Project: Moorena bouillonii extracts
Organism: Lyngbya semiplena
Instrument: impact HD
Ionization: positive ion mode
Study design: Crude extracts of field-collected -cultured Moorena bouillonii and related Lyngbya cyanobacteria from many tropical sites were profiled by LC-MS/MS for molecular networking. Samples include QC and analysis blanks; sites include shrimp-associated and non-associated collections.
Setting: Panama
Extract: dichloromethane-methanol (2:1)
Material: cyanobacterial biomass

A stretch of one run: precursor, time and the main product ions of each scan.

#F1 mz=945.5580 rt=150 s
strong (>30%): 215.110 291.159 471.267 472.269 816.479 817.484
medium (5-30%): 134.072 159.117 216.114 239.122 257.134 292.165 329.185 360.229 361.237 371.213 443.272 473.273 584.356 655.387 818.490
weak (<5%): 233.117 585.359

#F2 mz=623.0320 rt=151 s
strong (>30%): 477.986 540.004 623.032
medium (5-30%): 289.931 331.944 351.951 393.964 413.970 415.967 455.984 457.980 475.990 541.008 558.015
weak (<5%): 269.925 287.936 290.916 291.926 329.949 333.939 353.949 395.960 478.984

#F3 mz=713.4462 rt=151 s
strong (>30%): 713.446
weak (<5%): 361.231

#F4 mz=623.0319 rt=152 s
strong (>30%): 477.986 540.004 623.031
medium (5-30%): 289.932 331.945 351.952 393.964 413.970 415.967 455.983 457.979 475.989 541.008 558.016
weak (<5%): 277.203 353.946 373.957 395.960

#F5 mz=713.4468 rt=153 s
strong (>30%): 713.446

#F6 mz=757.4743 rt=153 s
strong (>30%): 757.473

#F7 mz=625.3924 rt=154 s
strong (>30%): 622.029 625.393
medium (5-30%): 540.004 623.032
weak (<5%): 477.986 558.016

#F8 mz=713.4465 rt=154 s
strong (>30%): 713.446

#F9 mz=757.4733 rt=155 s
strong (>30%): 757.473

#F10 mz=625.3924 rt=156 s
strong (>30%): 622.029 625.392
medium (5-30%): 540.004 623.032
weak (<5%): 393.963 475.991 477.986 558.015

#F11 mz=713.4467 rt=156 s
strong (>30%): 713.446

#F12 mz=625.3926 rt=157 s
strong (>30%): 622.029 625.393
medium (5-30%): 477.986 540.004 623.032
weak (<5%): 393.964 475.991 558.016

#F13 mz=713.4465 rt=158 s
strong (>30%): 713.446

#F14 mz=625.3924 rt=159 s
strong (>30%): 622.029 625.393
medium (5-30%): 540.004 623.031
weak (<5%): 475.990 477.985 558.015

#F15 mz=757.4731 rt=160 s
strong (>30%): 757.474

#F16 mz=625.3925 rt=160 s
strong (>30%): 622.029 625.393
medium (5-30%): 477.986 540.005 623.032
weak (<5%): 393.965 455.984 475.991 558.015

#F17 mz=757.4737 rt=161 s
strong (>30%): 757.474
weak (<5%): 421.235

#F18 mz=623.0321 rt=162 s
strong (>30%): 477.986 540.004 623.032
medium (5-30%): 289.931 331.945 351.952 393.964 413.971 415.968 455.983 475.990 541.006 558.015
weak (<5%): 353.947 373.958 395.961 457.977 478.982

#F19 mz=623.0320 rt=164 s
strong (>30%): 477.986 540.004 623.032
medium (5-30%): 289.931 331.944 351.953 393.964 413.970 415.967 455.984 475.990 541.007 558.016
weak (<5%): 291.928 333.939 353.948 457.980

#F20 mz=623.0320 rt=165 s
strong (>30%): 477.986 540.004 558.015 623.032
medium (5-30%): 289.932 331.944 351.951 393.964 413.970 415.967 455.983 457.978 475.990 541.006
weak (<5%): 125.965 269.924 287.935 290.916 291.929 329.948 333.940 353.948 373.958 395.961 432.224 478.983

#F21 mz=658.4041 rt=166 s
strong (>30%): 658.406
medium (5-30%): 539.226 540.229 568.234 569.242 655.243 655.396 656.246 656.385
weak (<5%): 123.053 161.075 267.107 302.120 361.224 491.207 509.216 519.211 525.285 541.282 570.245 581.254 582.243 583.251 584.296 598.275 615.400 623.244 624.240

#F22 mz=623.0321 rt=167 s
strong (>30%): 477.986 540.004 623.032
medium (5-30%): 289.931 331.945 351.951 393.964 413.972 415.968 432.224 455.983 475.991 541.008 558.015
weak (<5%): 269.924 287.937 290.916 291.927 353.948 373.958 457.980 478.984

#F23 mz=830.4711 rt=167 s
strong (>30%): 830.470
medium (5-30%): 828.512
weak (<5%): 361.228 367.210 379.164 393.233 422.219 427.237 452.214 470.230 646.346 660.402 692.359 708.361 709.372 713.394 714.392 731.410 732.403 739.198 747.015 800.511 827.491

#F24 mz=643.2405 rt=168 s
strong (>30%): 556.230 557.233 643.240
medium (5-30%): 528.236 558.236 565.242 566.244 640.410 641.304
weak (<5%): 485.213 507.197 508.205 539.224 611.215

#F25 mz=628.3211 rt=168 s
strong (>30%): 432.223 609.309 625.392
medium (5-30%): 255.133 285.147 311.129 353.140 406.209 414.212 415.219 433.227 434.232 511.267 525.285 549.243 551.249 567.293 568.292 569.271 584.298 585.302 597.272 598.273 610.309 611.306 625.039 626.394 628.323

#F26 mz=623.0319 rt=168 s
strong (>30%): 477.986 540.004 623.031
medium (5-30%): 289.932 331.944 351.952 393.964 413.971 415.967 455.982 457.978 475.990 541.008 558.016
weak (<5%): 269.924 287.936 329.948 353.948 373.957 395.961

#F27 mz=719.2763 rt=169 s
strong (>30%): 579.260 581.274 597.269 640.287 701.264 719.277
medium (5-30%): 476.215 503.206 519.235 520.245 521.239 536.243 537.248 547.235 552.269 553.277 562.256 563.260 580.264 582.278 598.277 611.279 621.271 622.275 625.268 639.280 641.295 702.266

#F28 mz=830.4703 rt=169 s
strong (>30%): 830.471
medium (5-30%): 828.512
weak (<5%): 211.191 354.134 397.195 452.218 584.308 646.348 652.344 692.363 708.365 713.392 714.383 731.407 732.412 747.018 827.397 828.396

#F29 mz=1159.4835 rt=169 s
strong (>30%): 1159.484
medium (5-30%): 539.209
weak (<5%): 155.048 241.088 281.088 327.129 367.120 453.169 471.182 532.134 557.233 625.246 626.252 643.257 711.287 729.303 797.319 798.317 799.333 815.330 883.360 884.378 901.376 969.395 987.398 1055.435 1056.432 1073.446

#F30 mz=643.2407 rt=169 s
strong (>30%): 556.230 557.235 643.241
medium (5-30%): 507.197 508.205 525.252 528.236 539.227 558.246 565.246 566.245 567.236 568.270 583.225 640.412 641.311
weak (<5%): 479.199 485.211 486.222 529.234 541.240 559.252 597.267 613.232 640.242
